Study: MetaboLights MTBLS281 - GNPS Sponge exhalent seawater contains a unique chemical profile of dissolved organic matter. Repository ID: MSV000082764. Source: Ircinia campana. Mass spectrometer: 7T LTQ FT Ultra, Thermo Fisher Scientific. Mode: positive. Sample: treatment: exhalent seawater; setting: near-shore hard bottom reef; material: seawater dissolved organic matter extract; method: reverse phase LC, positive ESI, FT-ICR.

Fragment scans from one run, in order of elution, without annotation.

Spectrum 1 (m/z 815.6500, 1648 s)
# mass/charge|rel_int
799.4255|0.17
797.1592|1.00
787.4195|0.40
779.5112|0.23
773.3149|0.39
771.3993|0.43
757.3974|0.42
739.1163|0.19
714.4012|0.15
711.4637|0.16
709.3937|0.14
705.3308|0.28
695.9595|0.15
687.5728|0.47
683.5375|0.22
670.5450|0.20
669.1483|0.16
567.2586|0.15
536.5668|0.25
533.1078|0.19
503.4058|0.15
483.2635|0.16
462.2203|0.20
441.4774|0.14
429.0263|0.29
421.9537|0.35
346.1416|0.18
285.7656|0.23

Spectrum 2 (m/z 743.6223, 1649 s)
# mass/charge|rel_int
727.5847|0.08
726.4671|0.10
725.3409|1.00
715.6991|0.09
713.3140|0.09
706.9154|0.08
702.3462|0.14
684.1388|0.08
683.4410|0.16
681.2046|0.08
669.7629|0.07
663.2935|0.19
659.0424|0.08
655.4169|0.10
631.5103|0.07
615.2338|0.28
569.3722|0.10
557.4133|0.08
554.1659|0.10
502.5686|0.09
491.1945|0.12
469.1553|0.07
465.2546|0.19
463.3499|0.07
435.2982|0.08
408.3034|0.08
357.2242|0.09
315.0024|0.07

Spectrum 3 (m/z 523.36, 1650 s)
# mass/charge|rel_int
506.1780|0.31
505.2233|1.00
504.3586|0.07
496.3542|0.09
495.5486|0.09
487.1599|0.12
481.3999|0.08
480.2520|0.18
479.1651|0.20
477.3436|0.09
465.3742|0.15
462.5238|0.07
460.4579|0.09
455.3024|0.09
437.2454|0.07
424.1293|0.07
413.2199|0.07
408.3352|0.06
401.0251|0.06
396.1655|0.12
377.2416|0.07
349.1777|0.10
348.2652|0.06
347.1803|0.08
313.2203|0.07
283.2550|0.09
267.1698|0.17
210.7802|0.13

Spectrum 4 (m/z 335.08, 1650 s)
# mass/charge|rel_int
320.0308|0.06
319.1506|0.05
318.1990|0.20
317.1388|1.00
316.2027|0.47
307.1569|0.27
306.0713|0.13
303.2503|0.05
302.1483|0.06
299.0905|0.11
294.1660|0.05
293.0762|0.05
292.1519|0.08
291.1469|0.23
290.1078|0.20
289.2085|0.18
288.1369|0.12
276.1400|0.14
275.1614|0.13
274.1142|0.11
272.9984|0.05
272.0791|0.15
271.1822|0.05
249.1715|0.05
248.1665|0.10
235.2518|0.06
234.2035|0.05
206.0653|0.05

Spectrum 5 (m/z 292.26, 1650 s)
# mass/charge|rel_int
277.2111|0.04
275.0894|0.26
274.1425|0.53
265.2197|0.05
264.1511|0.23
261.2552|0.03
260.1567|0.04
256.2140|0.05
251.1370|0.04
250.1411|0.07
249.2461|0.08
248.1922|0.10
247.1623|0.11
246.1604|0.13
235.0720|0.05
234.1698|0.08
233.1317|0.09
232.0936|0.08
222.1991|0.04
219.9629|0.04
219.0854|1.00
218.1323|0.05
215.1178|0.03
205.1619|0.03
204.0668|0.06
178.1840|0.03
176.1123|0.03
152.0865|0.03

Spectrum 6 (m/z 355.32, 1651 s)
# mass/charge|rel_int
338.1838|0.02
337.1435|0.04
332.1048|0.11
331.0620|0.27
314.2016|0.49
313.1713|1.00
296.1931|0.05
295.1464|0.07
129.0030|0.02

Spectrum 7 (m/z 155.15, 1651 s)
# mass/charge|rel_int
138.0934|0.08
137.0241|0.14
127.1380|0.05
113.8813|1.00
113.0247|0.11
111.8857|0.05
108.9365|0.06
99.0479|0.06

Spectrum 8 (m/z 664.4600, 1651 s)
# mass/charge|rel_int
647.4015|0.11
645.9824|0.14
636.2433|0.06
628.4472|0.04
620.5393|0.08
619.6004|0.03
618.3601|0.05
608.2826|1.00
607.2127|0.68
606.4318|0.03
605.5424|0.02
603.9938|0.02
598.4835|0.02
593.1467|0.02
589.9034|0.03
580.5215|0.02
552.1680|0.62
551.1909|0.22
545.4056|0.02
536.4379|0.03
515.0784|0.04
502.2699|0.02
489.1821|0.03
482.4669|0.05
464.3013|0.02
462.3330|0.04
461.2611|0.03
400.2294|0.03

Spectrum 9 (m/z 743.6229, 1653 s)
# mass/charge|rel_int
728.3939|0.19
727.3771|0.43
726.7973|0.95
726.0807|1.00
711.6281|0.31
709.8147|0.20
708.0239|0.57
701.1736|0.19
656.2499|0.30
636.4341|0.17
617.1679|0.19
613.4418|0.32
612.8383|0.63
603.1760|0.19
584.9738|0.23
574.1690|0.17
551.4396|0.20
541.5664|0.17
529.9080|0.23
490.0051|0.19
457.0536|0.27
440.2953|0.33
414.0875|0.18
379.0284|0.17
372.0163|0.17
357.2744|0.26
339.1722|0.49
334.1674|0.22

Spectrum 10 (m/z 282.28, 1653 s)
# mass/charge|rel_int
267.9374|0.06
267.1219|0.13
266.1445|0.06
265.1832|1.00
264.0755|0.62
255.1878|0.07
254.0392|0.26
253.1791|0.05
250.0115|0.06
247.2022|0.48
246.1408|0.06
241.1840|0.11
240.1304|0.14
239.0932|0.12
237.2365|0.09
236.1531|0.23
224.2430|0.09
223.1457|0.12
222.1925|0.13
221.1899|0.06
212.1004|0.11
198.1933|0.05
196.0766|0.05
191.1309|0.05
184.1726|0.09
163.2048|0.08
142.1820|0.05
135.0753|0.09

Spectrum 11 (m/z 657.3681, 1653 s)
# mass/charge|rel_int
657.3773|1.00
640.2305|0.02
639.4181|0.16
638.3426|0.02
629.4385|0.02
628.4584|0.02
621.1507|0.01
614.2693|0.10
613.3102|0.08
611.4349|0.02
610.6805|0.02
599.3490|0.02
598.0079|0.02
596.6082|0.03
595.4427|0.01
570.2347|0.02
530.5287|0.04
512.2743|0.01
485.4946|0.01
471.1159|0.01
469.4225|0.01
463.3022|0.03
461.2793|0.02
427.5243|0.02
392.1608|0.02
381.2676|0.03
331.0950|0.02
284.2224|0.01

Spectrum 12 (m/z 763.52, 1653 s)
# mass/charge|rel_int
745.1006|1.00
734.7400|0.16
719.5451|0.36
717.2705|0.26
706.7227|0.16
682.7397|0.31
681.4097|0.25
652.5931|0.47
631.3170|0.22
613.3729|0.27
609.5103|0.16
597.4087|0.15
590.9025|0.15
562.8068|0.55
532.5161|0.18
504.4760|0.17
456.2928|0.26
433.0261|0.22
422.3056|0.30
404.0962|0.17
401.1850|0.24
365.1445|0.33
361.4098|0.15
333.2704|0.25
318.9824|0.25
317.2879|0.18
300.2301|0.23
269.2579|0.36

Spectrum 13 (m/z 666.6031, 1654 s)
# mass/charge|rel_int
649.1512|0.36
648.2580|1.00
639.2806|0.13
638.2067|0.09
635.1004|0.14
630.0983|0.16
629.2919|0.11
623.3236|0.19
622.1282|0.33
621.1904|0.27
620.3801|0.19
610.3703|0.33
607.2191|0.35
606.4893|0.10
602.3202|0.09
595.1982|0.18
568.3638|0.12
554.9180|0.09
553.3041|0.09
549.2926|0.14
546.2607|0.23
526.2177|0.09
399.2164|0.15
395.3052|0.11
378.1889|0.10
357.1040|0.08
342.3558|0.11
311.1303|0.11

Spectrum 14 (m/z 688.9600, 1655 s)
# mass/charge|rel_int
679.6561|0.18
675.9594|0.19
671.4201|0.83
670.8475|0.30
670.1936|1.00
661.4389|0.22
645.4977|0.36
644.3224|0.18
642.8254|0.22
641.9514|0.33
633.5650|0.15
631.3549|0.19
629.2497|0.26
626.4288|0.25
621.2542|0.20
606.7286|0.16
575.2059|0.20
561.3707|0.65
559.2842|0.22
555.4212|0.19
543.3374|0.18
455.4811|0.18
451.2967|0.16
427.1799|0.24
414.1331|0.16
370.0651|0.18
363.1754|0.18
361.9543|0.21

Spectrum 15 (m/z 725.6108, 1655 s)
# mass/charge|rel_int
708.3219|0.10
707.6945|0.27
707.1647|0.50
697.4100|0.20
691.2636|0.11
683.6209|0.09
682.5447|0.09
681.1760|0.12
679.4338|0.12
666.3323|0.15
665.4033|0.33
663.2806|0.11
597.2982|0.35
575.3296|0.10
565.2952|0.10
559.3099|0.09
539.3301|0.09
537.3607|0.11
515.1975|0.10
459.2173|0.10
442.1858|0.13
430.9908|1.00
413.2022|0.10
401.3732|0.11
387.3112|0.09
375.1290|0.10
371.3084|0.20
219.1180|0.09

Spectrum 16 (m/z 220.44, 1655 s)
# mass/charge|rel_int
206.2582|0.09
205.1229|0.20
204.1322|0.36
203.0713|0.92
202.1154|1.00
193.1078|0.20
192.0705|0.30
190.9793|0.24
180.0442|0.08
179.1442|0.23
178.1514|0.31
177.1101|0.27
176.0259|0.37
175.1144|0.20
174.0014|0.22
165.0882|0.09
164.0229|0.17
162.0912|0.16
160.9885|0.15
160.1697|0.11
151.9435|0.07
151.1352|0.08
150.0449|0.08
149.0136|0.14
148.1338|0.08
136.9531|0.10
136.0691|0.11
121.9692|0.09

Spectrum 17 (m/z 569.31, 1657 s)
# mass/charge|rel_int
552.3215|0.28
551.3062|1.00
550.3933|0.28
541.3660|0.10
540.3287|0.18
526.2532|0.18
525.2659|0.45
524.3464|0.11
523.1664|0.15
512.1994|0.10
511.2606|0.12
510.1302|0.10
509.2814|0.32
500.9622|0.10
489.2076|0.10
484.4223|0.14
481.3852|0.09
473.2713|0.12
443.1332|0.09
433.0670|0.08
425.1966|0.11
424.2369|0.09
423.1482|0.16
422.3887|0.09
393.1642|0.10
369.3795|0.14
351.1885|0.10
334.2481|0.10

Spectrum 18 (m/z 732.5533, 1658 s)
# mass/charge|rel_int
723.9263|0.16
714.3954|1.00
713.0447|0.12
700.4029|0.10
696.2148|0.21
688.4077|0.10
686.1396|0.13
672.0990|0.11
670.3214|0.17
658.0596|0.12
644.4490|0.10
606.6301|0.14
585.2791|0.16
572.2443|0.22
565.3032|0.10
562.2838|0.20
469.1844|0.11
449.0599|0.16
448.3199|0.11
438.1056|0.17
436.3764|0.13
417.4644|0.09
388.4331|0.11
374.3044|0.13
371.0838|0.15
357.1807|0.12
348.9660|0.16
336.2840|0.28

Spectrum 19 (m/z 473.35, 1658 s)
# mass/charge|rel_int
458.3430|0.03
457.3653|0.03
456.1970|0.14
455.1321|0.49
454.2489|0.06
446.1050|0.04
445.2801|0.10
440.9839|0.06
437.3022|0.06
432.0526|0.03
431.1712|1.00
430.2572|0.11
429.3007|0.19
428.2308|0.09
427.0443|0.11
415.1804|0.07
414.1098|0.07
413.2950|1.00
411.1541|0.04
404.8876|0.04
391.0958|0.03
389.2556|0.03
374.4313|0.03
358.2348|0.03
354.1310|0.03
345.2547|0.04
341.1954|0.03
339.0569|0.03

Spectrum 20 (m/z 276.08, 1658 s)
# mass/charge|rel_int
261.1272|0.08
259.0558|0.17
258.0785|1.00
257.0572|0.42
248.0115|0.18
247.2054|0.16
246.0816|0.07
245.1739|0.15
234.0725|0.15
233.1264|0.13
232.1483|0.17
231.0958|0.14
230.1649|0.23
229.1247|0.11
219.0289|0.07
218.1813|0.11
217.1094|0.11
216.0577|0.20
214.1243|0.08
206.1619|0.07
205.1356|0.11
204.1335|0.10
202.1002|0.07
190.0553|0.10
189.1518|0.08
188.1071|0.09
164.1972|0.06
162.0862|0.08

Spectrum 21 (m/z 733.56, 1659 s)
# mass/charge|rel_int
716.2417|0.51
715.1912|1.00
714.4924|0.14
705.5098|0.29
695.8059|0.26
691.2391|0.22
689.3209|0.15
687.5385|0.31
673.3130|0.23
664.6553|0.13
663.6655|0.12
660.3691|0.11
653.4282|0.70
604.0879|0.15
567.6307|0.18
563.1862|0.15
545.0390|0.13
528.0783|0.12
527.3782|0.20
511.3944|0.12
510.2215|0.11
498.9508|0.16
454.3620|0.11
421.2359|0.14
399.1970|0.25
353.1458|0.22
338.1305|0.11
332.9741|0.13

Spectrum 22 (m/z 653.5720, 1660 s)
# mass/charge|rel_int
636.2250|0.33
635.3195|1.00
625.1017|0.22
621.2056|0.18
618.0505|0.13
617.3326|0.20
610.3903|0.17
609.4744|0.48
596.4944|0.20
579.0457|0.26
565.4949|0.12
526.9888|0.16
525.3054|0.16
516.4929|0.12
508.5008|0.12
507.3826|0.13
482.3980|0.12
479.3607|0.21
477.4708|0.14
437.2607|0.18
389.0559|0.27
387.2731|0.12
383.3210|0.53
382.7685|0.13
361.1238|0.12
327.2067|0.12
283.2068|0.38
247.0499|0.15

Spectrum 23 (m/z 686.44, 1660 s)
# mass/charge|rel_int
686.4353|1.00
669.2985|0.25
668.3856|0.73
658.3199|0.45
651.3131|0.17
642.2745|0.42
641.2332|0.26
640.0456|0.19
622.6462|0.25
618.4094|0.19
599.2853|0.17
598.4714|0.25
592.3127|0.17
589.1486|0.26
584.3246|0.15
556.3380|0.26
552.5764|0.30
537.3776|0.16
525.4026|0.34
520.0266|0.17
510.1375|0.16
504.6977|0.20
498.5590|0.17
461.1916|0.18
456.2982|0.18
398.2641|0.16
397.1187|0.20
316.1604|0.17

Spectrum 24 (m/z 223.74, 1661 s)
# mass/charge|rel_int
209.0341|0.08
207.0919|0.30
206.0393|0.83
205.1103|1.00
201.7779|0.09
196.1472|0.29
195.0358|0.23
182.8808|0.57
182.1111|0.30
181.0522|0.21
180.0348|0.14
179.0980|0.23
178.0914|0.23
177.0420|0.14
168.0164|0.12
167.0657|0.12
166.0427|0.10
165.0183|0.33
164.1192|0.31
163.0188|0.20
153.1012|0.11
152.0727|0.11
151.1638|0.08
150.0613|0.08
140.0961|0.11
139.1637|0.08
138.0252|0.07
125.0427|0.10

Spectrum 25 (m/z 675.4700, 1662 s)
# mass/charge|rel_int
675.4717|1.00
658.4224|0.07
657.1452|0.21
656.3727|0.02
653.4798|0.02
647.7807|0.02
647.2595|0.02
639.3696|0.02
633.2584|0.03
630.5598|0.03
629.4299|0.04
617.5566|0.02
594.1134|0.03
578.5103|0.05
565.2249|0.02
547.3554|0.02
539.5518|0.02
533.1338|0.03
491.4574|0.02
484.8488|0.02
463.0926|0.02
419.2755|0.10
408.0940|0.02
397.1288|0.02
363.3549|0.02
358.0334|0.02
333.0083|0.02
299.2531|0.02

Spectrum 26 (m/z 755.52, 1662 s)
# mass/charge|rel_int
738.0858|0.16
737.1884|0.69
719.4152|0.20
714.2557|0.09
711.3138|0.11
709.1832|0.09
708.5114|0.12
698.1479|0.11
696.3550|0.52
695.4099|1.00
609.4813|0.08
597.0735|0.15
595.6060|0.12
589.3231|0.09
572.5732|0.17
571.3112|0.16
568.6524|0.08
509.1385|0.13
498.3969|0.10
486.6557|0.13
461.3770|0.08
441.2788|0.11
430.6667|0.10
425.1832|0.08
393.1145|0.11
379.3340|0.09
356.0378|0.08
333.1463|0.12

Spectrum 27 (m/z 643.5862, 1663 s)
# mass/charge|rel_int
626.3679|0.34
625.7950|0.18
625.1780|1.00
616.8179|0.20
616.2416|0.38
608.4603|0.14
600.3242|0.24
599.4567|0.46
595.1912|0.19
584.2712|0.22
576.2153|0.13
575.3057|0.18
557.5779|0.12
550.3549|0.21
545.1229|0.13
530.3248|0.16
526.0823|0.14
516.1508|0.13
515.2998|0.22
507.8386|0.12
497.2681|0.17
482.0819|0.12
457.3809|0.14
449.3289|0.12
419.2531|0.14
399.2070|0.12
355.9902|0.19
309.2589|0.15

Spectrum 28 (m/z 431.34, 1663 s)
# mass/charge|rel_int
416.2705|0.03
414.2366|0.24
413.2458|1.00
403.2545|0.04
402.2439|0.03
395.1136|0.05
389.2433|0.03
388.2191|0.05
387.2386|0.18
386.1389|0.08
385.1271|0.06
373.2079|0.03
372.2392|0.05
371.1668|0.05
370.2588|0.03
362.7098|0.03
361.2651|0.04
359.1876|0.03
352.1595|0.03
351.3190|0.03
349.2701|0.03
347.2117|0.03
341.8352|0.03
318.2656|0.03
315.2784|0.03
311.0537|0.03
305.1594|0.03
223.0250|0.03

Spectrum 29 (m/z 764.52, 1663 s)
# mass/charge|rel_int
746.6056|0.61
746.0514|0.72
733.3058|0.48
729.0377|1.00
720.9037|0.46
706.3877|0.36
700.8303|0.53
700.1545|0.35
696.3088|0.49
695.5918|0.38
686.7341|0.46
659.3856|0.57
601.0077|0.34
596.4943|0.41
590.3227|0.39
562.6317|0.51
526.0883|0.51
517.8921|0.40
510.1957|0.54
507.5172|0.35
460.9773|0.59
457.2633|0.85
440.1330|0.35
426.3077|0.42
390.3247|0.44
389.0970|0.69
386.2094|0.38
385.3577|0.42

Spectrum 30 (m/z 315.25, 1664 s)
# mass/charge|rel_int
300.0069|0.04
298.1984|0.15
297.1529|0.34
288.3017|0.03
287.2792|0.18
286.1832|0.03
284.0404|0.03
283.0347|0.05
279.0757|0.04
274.0912|0.03
273.1713|0.10
272.0037|0.06
271.0645|0.11
270.1435|0.09
269.1346|0.06
259.0703|0.12
257.0911|0.04
256.1849|0.09
255.2321|0.05
244.0969|0.03
243.0588|0.03
242.1053|0.06
241.0512|1.00
230.1908|0.04
228.0991|0.03
226.0458|0.03
201.0708|0.03
185.0324|0.16

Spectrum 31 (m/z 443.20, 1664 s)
# mass/charge|rel_int
427.0941|0.11
426.0384|0.47
425.2201|1.00
424.2308|0.63
416.1396|0.20
415.3652|0.18
414.1537|0.14
411.0808|0.11
407.2533|0.12
402.1334|0.11
401.1418|0.11
400.3305|0.16
399.2783|0.44
398.2814|0.23
397.2263|0.30
396.2514|0.14
387.2922|0.09
385.2524|0.10
384.1606|0.16
383.1468|0.14
381.1583|0.11
380.3199|0.08
370.0894|0.10
364.3539|0.13
363.1639|0.59
323.2780|0.28
283.1231|0.08
142.8797|0.38

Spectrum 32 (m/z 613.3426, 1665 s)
# mass/charge|rel_int
596.5575|0.10
595.3509|1.00
594.6444|0.28
590.2935|0.10
585.3795|0.24
581.5341|0.11
576.9406|0.14
572.2728|0.12
571.2429|0.15
570.3481|0.10
569.2678|0.26
568.3286|0.19
566.9318|0.09
563.5551|0.09
554.4694|0.10
553.5491|0.15
552.2817|0.14
536.5333|0.09
514.3900|0.09
489.4123|0.11
485.9397|0.09
477.0454|0.10
455.2952|0.09
433.3953|0.09
419.3108|0.10
413.3639|0.18
333.2747|0.10
311.2935|0.09

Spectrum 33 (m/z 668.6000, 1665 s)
# mass/charge|rel_int
651.4345|0.69
650.7717|0.20
650.2516|1.00
640.4570|0.14
639.3264|0.16
632.1951|0.15
625.2875|0.44
624.3128|0.20
611.2659|0.16
608.4080|0.31
606.3306|0.15
604.9228|0.13
585.8817|0.15
565.2830|0.25
563.4020|0.21
549.0651|0.14
542.8278|0.15
539.1938|0.13
506.2575|0.36
495.1928|0.15
493.1782|0.20
447.2760|0.18
385.3768|0.19
375.4300|0.17
363.9692|0.13
332.0601|0.16
269.3191|0.18
229.8862|0.18

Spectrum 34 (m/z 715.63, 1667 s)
# mass/charge|rel_int
698.5665|0.24
697.7355|0.21
697.0473|1.00
686.9928|0.21
679.0294|0.33
671.6635|0.82
670.4301|0.17
669.1699|0.25
657.3026|0.69
656.3134|0.24
643.1227|0.24
633.3956|0.29
625.4143|0.30
614.3259|0.22
596.4012|0.28
595.5563|0.27
582.3489|0.34
569.3074|0.55
512.5203|0.17
495.1357|0.17
453.3060|0.22
443.1917|0.17
423.1945|0.23
375.1235|0.21
363.3069|0.18
333.3374|0.17
324.1327|0.17
245.0995|0.17

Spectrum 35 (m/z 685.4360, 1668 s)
# mass/charge|rel_int
668.3941|0.13
667.3311|1.00
666.3281|0.27
649.1578|0.11
647.4255|0.14
639.4211|0.28
625.4137|0.11
624.7524|0.11
623.5313|0.11
616.6322|0.12
613.2626|0.10
612.3967|0.09
605.1067|0.09
588.5367|0.15
565.2680|0.17
563.4637|0.09
557.3547|0.12
547.3774|0.08
531.2260|0.09
526.1744|0.10
524.8648|0.08
518.0693|0.11
500.5784|0.14
481.4355|0.12
447.3081|0.15
443.1740|0.17
361.0894|0.08
285.3434|0.10

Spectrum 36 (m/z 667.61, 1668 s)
# mass/charge|rel_int
650.4090|1.00
649.4598|0.89
648.8886|0.28
639.4556|0.14
638.8858|0.18
637.3848|0.26
631.5554|0.13
626.7722|0.28
624.2417|0.15
623.2589|0.40
621.3868|0.17
611.0923|0.20
609.2874|0.27
608.4507|0.35
603.4564|0.14
599.2151|0.18
593.3671|0.17
577.0527|0.17
537.4072|0.18
535.6693|0.13
514.9517|0.18
419.1554|0.17
416.2013|0.20
381.2420|0.14
373.3127|0.22
370.2394|0.18
369.0062|0.17
333.1140|0.15

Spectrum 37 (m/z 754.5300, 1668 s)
# mass/charge|rel_int
737.3178|0.12
736.3592|0.18
726.4819|0.04
724.5264|0.06
719.1733|0.05
718.2897|0.06
715.4300|0.04
710.3052|0.05
707.8833|0.04
695.4028|1.00
694.1760|0.04
674.1270|0.07
655.2488|0.03
627.5240|0.08
582.5456|0.06
571.3035|0.21
549.8019|0.04
530.8438|0.04
485.1504|0.04
468.0738|0.04
441.4150|0.03
424.3773|0.03
422.4220|0.06
421.0658|0.04
416.3015|0.04
369.2155|0.04
366.1551|0.04
350.0728|0.05

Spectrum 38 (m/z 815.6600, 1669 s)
# mass/charge|rel_int
799.2346|0.16
797.3107|0.31
787.2227|0.08
773.3462|0.26
772.0289|0.08
771.3265|0.10
768.9789|0.18
757.4928|1.00
693.0549|0.08
687.5450|0.19
683.4106|0.11
664.4242|0.08
607.5486|0.11
589.3302|0.10
583.3085|0.07
561.1638|0.11
519.9719|0.11
514.9760|0.13
499.3124|0.07
493.3038|0.08
483.1691|0.09
481.4619|0.09
457.2431|0.12
438.8923|0.08
385.2448|0.08
370.0888|0.08
361.1048|0.14
242.9252|0.08

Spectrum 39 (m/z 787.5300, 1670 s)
# mass/charge|rel_int
770.3996|0.08
769.5983|0.15
769.0884|0.15
745.4085|0.05
744.2807|0.09
718.5528|0.07
685.2933|0.07
671.5923|0.11
664.4411|1.00
663.2468|0.14
659.1138|0.29
618.6058|0.05
613.3856|0.12
599.8271|0.07
553.2469|0.07
533.1588|0.12
521.1096|0.08
506.1665|0.06
481.4229|0.06
479.2938|0.08
468.0511|0.08
465.1760|0.06
463.9047|0.05
429.1263|0.08
420.7325|0.06
395.0903|0.06
342.2475|0.08
313.1581|0.07

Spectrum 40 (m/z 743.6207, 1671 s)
# mass/charge|rel_int
726.1544|0.18
725.3286|1.00
708.0710|0.10
707.2614|0.17
701.3878|0.10
700.2859|0.09
699.4648|0.28
698.8467|0.08
697.2365|0.19
685.2585|0.09
683.2800|0.20
663.9117|0.21
645.2225|0.08
615.5385|0.13
612.5022|0.11
549.6034|0.13
544.2125|0.10
537.4634|0.12
517.3418|0.11
495.2159|0.15
489.3745|0.10
471.3590|0.11
469.3583|0.13
466.1798|0.08
449.4801|0.09
431.2895|0.11
373.0857|0.27
349.4065|0.12

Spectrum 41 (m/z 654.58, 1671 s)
# mass/charge|rel_int
638.2023|0.09
637.3637|0.42
636.7853|0.29
636.1790|1.00
627.1047|0.09
611.0803|0.23
610.3405|0.40
595.3156|0.10
594.3702|0.17
592.3347|0.17
581.2670|0.09
556.0873|0.10
527.3714|0.23
526.8523|0.21
509.0890|0.12
502.4475|0.09
493.0899|0.11
479.4668|0.12
433.2914|0.09
427.2562|0.11
406.9344|0.15
401.2334|0.14
384.3444|0.31
383.4064|0.27
371.3816|0.20
369.4280|0.12
342.7590|0.09
219.0078|0.15

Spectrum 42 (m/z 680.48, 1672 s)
# mass/charge|rel_int
663.1284|0.54
662.4070|1.00
661.4670|0.18
652.2620|0.17
649.3533|0.28
648.4214|0.18
645.3266|0.20
638.2662|0.19
636.9957|0.22
635.6202|0.52
634.2758|0.49
623.4019|0.31
622.1541|0.19
621.4113|0.18
618.3306|0.17
611.8262|0.28
596.5709|0.15
595.3425|0.22
568.3155|0.18
563.3977|0.20
552.5671|0.15
534.1397|0.61
509.8233|0.18
506.4237|0.21
457.3434|0.17
393.2464|0.17
365.1471|0.18
309.3784|0.36

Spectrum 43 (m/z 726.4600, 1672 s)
# mass/charge|rel_int
708.8826|0.07
708.3506|0.20
707.6232|0.15
698.3050|0.08
696.3768|0.06
690.6359|0.13
684.6411|0.06
683.3545|0.28
666.3070|0.05
653.6153|0.07
642.4520|0.06
610.5690|0.08
598.1741|0.05
597.3219|0.07
589.2670|0.09
564.1904|0.07
536.3183|0.05
474.3733|0.17
455.2597|0.07
450.2976|0.06
448.9694|0.08
447.1895|0.06
432.2816|0.36
431.0247|1.00
421.8513|0.07
392.3831|0.05
333.1620|0.05
320.1383|0.05

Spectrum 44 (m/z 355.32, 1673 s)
# mass/charge|rel_int
338.1076|0.04
337.1041|0.05
332.0553|0.16
331.0674|0.28
314.2131|0.63
313.2178|1.00
311.2699|0.02
296.1555|0.06
295.2271|0.09
128.9877|0.02

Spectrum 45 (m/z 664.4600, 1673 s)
# mass/charge|rel_int
647.1250|0.02
646.3413|0.05
608.2706|1.00
607.2638|0.84
552.2133|0.47
551.2546|0.36
496.3708|0.04
495.1959|0.04

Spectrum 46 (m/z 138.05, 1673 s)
# mass/charge|rel_int
124.0480|0.10
121.0013|0.20
119.9946|0.20
111.0519|0.44
110.0360|1.00
96.0737|0.79
94.9507|0.15
82.9866|0.05
69.9204|0.06
68.9915|0.09
59.0003|0.06

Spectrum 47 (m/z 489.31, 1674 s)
# mass/charge|rel_int
474.2153|0.02
472.0242|0.12
471.1610|0.25
462.3100|0.03
461.5258|0.03
451.2478|0.02
448.1299|0.02
447.1508|0.03
446.2054|0.07
445.1049|0.11
444.2009|0.05
443.0410|0.02
433.2167|1.00
430.2644|0.03
429.3579|0.08
427.1609|0.03
421.1885|0.04
415.4807|0.03
377.2470|0.02
329.1764|0.03
314.2054|0.02
287.0974|0.02

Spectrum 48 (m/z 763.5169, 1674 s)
# mass/charge|rel_int
746.2548|0.25
745.7075|0.27
745.1324|1.00
735.3175|0.42
727.4463|0.49
722.3223|0.19
720.0189|0.17
719.2971|0.31
695.0621|0.17
664.5738|0.25
662.3820|0.35
659.4842|0.24
650.6301|0.25
628.1267|0.18
603.1931|0.31
595.6396|0.23
553.4355|0.14
535.4954|0.17
507.2956|0.32
500.5668|0.19
496.3356|0.14
461.2279|0.16
459.4649|0.15
437.1191|0.26
407.0973|0.15
402.1408|0.15
385.1996|0.15
228.1584|0.15

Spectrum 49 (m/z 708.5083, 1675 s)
# mass/charge|rel_int
690.5063|0.04
664.5599|0.03
663.8520|0.03
663.3071|1.00
607.2844|0.19

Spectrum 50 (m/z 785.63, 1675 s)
# mass/charge|rel_int
775.5105|0.28
768.6901|0.30
767.0884|0.97
749.2028|0.41
743.3322|1.00
738.9884|0.32
727.2620|0.28
725.3296|0.58
721.4545|0.37
712.3879|0.30
683.0539|0.96
669.1471|0.31
657.6058|0.60
656.9246|0.34
640.8077|0.26
639.5718|0.40
625.5800|0.26
614.9055|0.29
564.5200|0.26
489.2870|0.69
465.3051|0.25
460.4862|0.29
453.4756|0.25
431.1930|0.88
423.1432|0.26
348.1692|0.26
332.3258|0.24
292.1283|0.29

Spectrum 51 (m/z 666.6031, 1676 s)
# mass/charge|rel_int
649.2627|1.00
648.2014|0.83
639.5123|0.14
631.4675|0.27
629.8695|0.14
623.0859|0.24
622.2158|0.17
620.4133|0.19
610.2778|0.75
609.7238|0.14
609.1198|0.55
608.1608|0.18
605.2615|0.16
604.3724|0.22
602.9881|0.22
602.3455|0.27
593.5571|0.15
565.5773|0.14
553.3698|0.14
529.8458|0.14
505.2317|0.13
502.3293|0.14
497.2497|0.19
481.1523|0.17
441.0500|0.16
427.1317|0.13
404.0719|0.16
337.0597|0.13
